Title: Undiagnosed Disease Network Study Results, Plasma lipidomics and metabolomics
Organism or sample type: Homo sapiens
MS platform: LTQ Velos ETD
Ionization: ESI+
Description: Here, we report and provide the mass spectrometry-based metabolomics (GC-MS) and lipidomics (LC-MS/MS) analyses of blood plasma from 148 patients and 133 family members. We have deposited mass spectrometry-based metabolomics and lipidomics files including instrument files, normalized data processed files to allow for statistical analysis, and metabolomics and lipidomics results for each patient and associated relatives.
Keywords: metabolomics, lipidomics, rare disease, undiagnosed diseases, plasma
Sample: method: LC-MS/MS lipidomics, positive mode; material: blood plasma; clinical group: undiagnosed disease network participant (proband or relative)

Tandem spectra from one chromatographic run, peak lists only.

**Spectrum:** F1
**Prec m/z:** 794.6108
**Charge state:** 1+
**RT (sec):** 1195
183.996 62
611.448 24
735.407 100

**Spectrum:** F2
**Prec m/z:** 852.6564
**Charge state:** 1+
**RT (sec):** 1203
490.342 9
506.382 14
669.669 10
689.555 12
711.583 45
792.590 35
793.628 33
794.555 100
806.618 8
807.571 11
816.879 6
817.731 13
818.618 12
819.746 9
832.612 6
834.394 8
835.440 22
837.254 9

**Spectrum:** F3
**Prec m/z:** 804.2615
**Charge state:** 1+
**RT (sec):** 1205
207.033 2
237.067 28
311.109 3
533.096 5
754.576 22
755.216 100

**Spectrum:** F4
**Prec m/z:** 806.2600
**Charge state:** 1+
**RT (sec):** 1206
146.982 4
163.060 2
184.073 11
223.064 3
237.079 100
238.080 27
239.076 26
311.098 5
312.100 2
313.096 2
623.501 8

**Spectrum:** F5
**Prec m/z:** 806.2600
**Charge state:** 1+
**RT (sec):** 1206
237.000 14
237.997 6
239.112 6
535.126 3
623.422 5
747.408 21
756.281 14
757.092 100

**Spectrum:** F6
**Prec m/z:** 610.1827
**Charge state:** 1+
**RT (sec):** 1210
147.066 5
149.045 19
167.056 2
221.085 36
225.043 2
239.095 10
266.999 13
281.051 23
285.010 28
299.062 16
326.966 3
344.977 4
355.070 100
400.985 18
415.037 11
418.995 5
489.056 2

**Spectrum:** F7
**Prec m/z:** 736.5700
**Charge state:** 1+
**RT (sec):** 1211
125.000 3
184.073 100
185.077 25
186.078 10

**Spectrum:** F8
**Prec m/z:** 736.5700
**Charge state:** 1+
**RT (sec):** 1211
184.009 100
185.020 23
186.004 11

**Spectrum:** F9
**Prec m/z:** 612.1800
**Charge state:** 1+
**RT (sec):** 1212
221.060 3
281.067 5
283.090 4
355.085 58
356.122 37
357.107 100
371.083 3
373.126 4
579.074 8
595.092 2

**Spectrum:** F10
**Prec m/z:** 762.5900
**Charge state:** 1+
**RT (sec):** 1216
184.039 100
185.026 29
186.054 10

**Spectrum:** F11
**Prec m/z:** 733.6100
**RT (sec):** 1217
125.000 2
184.073 100
185.077 27
186.078 11

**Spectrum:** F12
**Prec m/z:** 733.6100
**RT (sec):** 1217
184.054 100
185.015 24
186.109 10
587.611 4
609.541 8
715.603 14
